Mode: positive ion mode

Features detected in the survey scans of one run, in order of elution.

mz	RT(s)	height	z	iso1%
307.063	113	6.1e3	-	-
294.537	113	5.3e3	-	-
479.582	113	2.6e4	-	-
498.555	113	1.4e4	2	46
555.999	113	9.5e3	-	-
363.034	113	6.1e3	2	23
517.529	113	5.5e3	-	-
707.052	113	5.4e3	1	31
263.068	114	1.4e4	1	11
480.078	114	1.0e4	2	30
716.389	114	9.7e3	-	-
738.373	114	8.2e3	-	-
310.175	114	6.5e3	-	-
254.161	114	8.8e3	-	-
487.040	114	6.6e3	-	-
487.574	114	5.7e3	2	45
486.284	114	5.3e3	2	53
118.065	114	5.6e4	-	-
250.038	114	5.3e4	1	12
120.336	114	4.9e4	-	-
369.110	114	3.5e4	1	16
149.059	114	3.2e4	1	9
102.046	114	2.5e4	-	-
91.054	114	2.1e4	1	8
119.071	114	2.0e4	-	-
654.096	114	1.6e4	1	20
572.137	114	1.0e4	-	-
302.001	114	9.4e3	-	-
453.062	114	6.3e3	1	22
245.061	114	5.6e3	-	-
95.049	114	5.6e4	1	5
131.049	114	1.5e4	1	13
267.029	114	1.4e4	-	-
93.069	114	1.3e4	-	-
77.038	114	1.1e4	-	-
188.068	114	1.1e4	-	-
204.033	114	1.0e4	-	-
333.989	114	1.0e4	-	-
234.059	114	8.4e3	1	24
117.057	114	6.2e3	-	-
245.058	114	5.2e3	-	-
279.096	115	9.0e3	-	-
491.587	115	7.1e3	2	38
439.596	115	6.6e3	-	-
589.138	115	1.7e4	1	19
306.053	115	1.1e4	-	-
372.101	115	6.1e3	-	-
476.037	115	5.0e3	-	-
306.049	116	1.4e4	-	-
573.143	116	1.2e4	1	23
462.102	116	7.9e3	-	-
314.048	116	6.1e3	-	-
329.200	116	5.6e3	-	-
367.147	116	5.5e4	1	15
336.069	116	2.3e4	1	11
357.248	116	1.5e4	1	18
617.205	116	7.9e3	-	-
479.289	116	7.3e3	2	44
244.165	116	1.8e4	-	-
472.280	116	1.0e4	2	46
483.276	116	9.5e3	2	47
459.066	116	7.0e3	-	-
329.206	116	5.6e3	-	-
385.716	116	5.3e3	-	-
441.218	117	5.1e3	-	-
467.062	117	5.1e3	2	37
459.601	117	6.6e3	-	-
401.212	117	5.9e3	1	37
364.705	117	6.5e3	1	18
240.102	118	3.1e4	1	15
262.083	118	8.6e3	-	-
412.698	118	5.2e3	-	-
488.235	118	6.0e4	1	18
250.093	118	4.3e4	1	8
136.062	118	1.6e4	-	-
342.166	118	1.5e4	-	-
346.964	118	7.9e3	2	34
574.127	118	3.2e4	1	21
306.543	118	1.3e4	2	22
347.214	118	6.9e3	-	-
315.548	118	5.7e3	-	-
328.694	119	1.2e4	1	11
305.086	119	1.1e4	1	12
590.122	119	5.3e3	-	-
408.224	119	1.7e4	2	43
509.221	119	1.7e4	-	-
523.224	119	8.0e3	2	47
350.704	119	6.7e3	2	41
465.705	119	6.3e3	2	46
534.218	119	6.1e3	2	51
452.094	119	5.9e3	2	35
427.195	119	5.3e3	-	-
443.721	119	5.1e3	2	52
487.238	119	1.1e4	2	50
498.230	119	6.5e3	2	57
430.204	119	6.5e3	-	-
370.205	120	6.4e3	3	55
255.945	120	8.8e3	-	-
257.975	120	5.2e3	-	-
600.346	120	2.1e4	1	26
546.807	120	1.4e4	2	54
377.523	120	7.9e3	3	53
622.323	120	5.8e3	1	34
381.700	121	1.4e4	-	-
298.040	121	5.9e3	-	-
88.953	121	2.3e4	-	-
198.940	121	1.2e4	-	-
88.021	121	1.1e4	-	-
299.048	121	9.9e3	-	-
231.908	121	8.7e3	-	-
77.039	121	8.6e3	-	-
280.098	121	7.6e3	-	-
188.917	121	7.2e3	-	-
100.111	121	7.0e3	-	-
374.875	121	6.6e3	-	-
185.023	122	7.3e3	-	-
348.100	122	9.1e3	-	-
472.240	123	1.9e4	1	20
438.743	123	5.1e3	-	-
154.990	124	5.4e3	-	-
360.201	125	2.2e4	3	61
318.167	125	6.7e3	2	34
257.975	125	5.2e3	1	26
403.714	126	7.2e3	2	58
239.966	126	5.5e3	-	-
172.309	126	1.8e4	-	-
220.117	127	2.0e4	-	-
195.121	127	1.8e4	-	-
217.369	127	1.3e4	-	-
117.038	127	8.3e3	-	-
233.077	127	1.3e4	-	-
252.071	128	9.9e3	-	-
384.116	128	5.3e4	1	15
255.945	128	1.0e4	-	-
424.195	129	1.5e4	2	45
174.148	129	9.1e3	-	-
298.042	129	5.3e3	-	-
450.260	129	1.4e4	-	-
247.128	129	1.1e4	1	12
461.252	129	5.3e3	2	52
139.018	130	8.3e3	-	-
263.158	130	6.8e3	-	-
431.533	130	6.4e3	3	67
236.070	130	6.0e3	-	-
128.019	130	1.3e4	-	-
506.661	130	6.1e3	-	-
263.154	130	5.9e3	-	-
506.260	130	5.8e3	-	-
257.975	130	5.7e3	-	-
506.461	131	7.8e3	-	-
267.169	131	1.1e4	-	-
218.151	131	5.7e3	-	-
408.883	131	5.0e3	-	-
543.621	132	5.0e3	3	85
201.043	132	1.2e4	-	-
279.092	132	6.4e3	-	-
98.535	132	5.6e3	-	-
118.122	132	5.2e3	-	-
297.170	133	3.1e4	2	30
403.565	133	7.6e3	3	52
334.161	133	7.4e3	1	24
417.244	133	6.1e4	1	17
228.100	133	5.5e3	-	-
446.260	133	5.3e3	1	30
365.210	134	2.6e4	2	38
302.195	134	2.5e4	1	15
621.758	135	5.5e3	2	69
218.148	135	5.7e3	-	-
380.209	135	6.8e3	-	-
391.228	136	1.8e4	3	57
255.945	136	1.1e4	1	18
428.258	136	5.7e3	-	-
236.073	137	5.4e3	-	-
142.976	137	2.3e4	-	-
279.096	137	6.3e3	-	-
500.922	138	1.4e4	3	73
239.149	138	3.3e4	-	-
277.103	138	1.2e4	-	-
382.208	138	5.4e3	2	39
298.096	138	1.3e4	1	15
544.059	138	6.3e3	2	35
543.805	138	5.7e3	-	-
136.062	138	5.4e3	-	-
569.319	139	1.1e4	-	-
569.067	139	7.8e3	2	83
568.743	139	6.5e3	-	-
375.189	139	6.0e3	-	-
551.560	139	8.4e3	-	-
557.754	139	6.4e3	1	24
551.307	139	6.1e3	2	63
275.111	139	3.1e4	-	-
297.092	139	1.4e4	-	-
601.329	139	5.8e3	1	37
346.219	140	1.0e4	-	-
485.356	140	4.0e4	1	21
243.184	140	2.4e4	-	-
229.155	140	2.2e4	-	-
289.049	140	2.0e4	-	-
435.237	140	6.1e3	2	38
284.068	140	5.7e3	-	-
